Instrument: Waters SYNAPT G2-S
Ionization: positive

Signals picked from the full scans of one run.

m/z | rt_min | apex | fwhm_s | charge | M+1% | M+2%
396.169 | 12.72 | 1.8e3 | 43 | - | - | -
604.439 | 12.72 | 1.7e3 | 7 | 1 | 56 | -
126.960 | 12.72 | 1.7e3 | 14 | - | - | -
778.533 | 12.72 | 1.2e3 | 12 | - | - | -
415.273 | 12.72 | 1.0e3 | 5 | - | - | -
153.114 | 12.74 | 6.0e3 | 31 | - | - | -
297.240 | 12.74 | 5.8e3 | 7 | - | - | -
155.129 | 12.74 | 4.8e3 | 40 | - | - | -
151.098 | 12.74 | 4.3e3 | 21 | - | - | -
707.434 | 12.74 | 3.6e3 | 8 | - | - | -
535.340 | 12.74 | 3.5e3 | 16 | - | - | -
696.647 | 12.74 | 2.9e3 | 31 | - | - | -
194.140 | 12.74 | 2.1e3 | 57 | - | - | -
150.103 | 12.74 | 2.0e3 | 26 | - | - | -
725.518 | 12.74 | 2.0e3 | 17 | - | - | -
381.177 | 12.74 | 1.9e3 | 26 | - | - | -
112.087 | 12.74 | 1.8e3 | 29 | - | - | -
567.305 | 12.74 | 1.6e3 | 36 | - | - | -
612.501 | 12.74 | 1.5e3 | 5 | - | - | -
137.083 | 12.74 | 1.5e3 | 18 | - | - | -
820.523 | 12.74 | 1.3e3 | 6 | - | - | -
833.580 | 12.74 | 1.3e3 | 25 | - | - | -
560.414 | 12.74 | 1.2e3 | 11 | - | - | -
223.145 | 12.74 | 1.1e3 | 16 | - | - | -
109.076 | 12.74 | 1.1e3 | 10 | - | - | -
565.245 | 12.75 | 4.8e3 | 7 | - | - | -
469.326 | 12.75 | 4.2e3 | 13 | - | - | -
124.965 | 12.75 | 3.9e3 | 21 | - | - | -
163.098 | 12.75 | 3.5e3 | 24 | - | - | -
149.082 | 12.75 | 3.4e3 | 14 | - | - | -
536.164 | 12.75 | 3.0e3 | 19 | 1 | 50 | -
451.316 | 12.75 | 2.9e3 | 12 | - | - | -
192.124 | 12.75 | 2.7e3 | 22 | - | - | -
136.087 | 12.75 | 2.6e3 | 23 | - | - | -
110.071 | 12.75 | 2.3e3 | 33 | - | - | -
576.300 | 12.75 | 2.0e3 | 39 | - | - | -
165.114 | 12.75 | 2.0e3 | 25 | - | - | -
551.313 | 12.75 | 1.9e3 | 8 | - | - | -
180.125 | 12.75 | 1.7e3 | 17 | - | - | -
551.630 | 12.75 | 1.6e3 | 39 | - | - | -
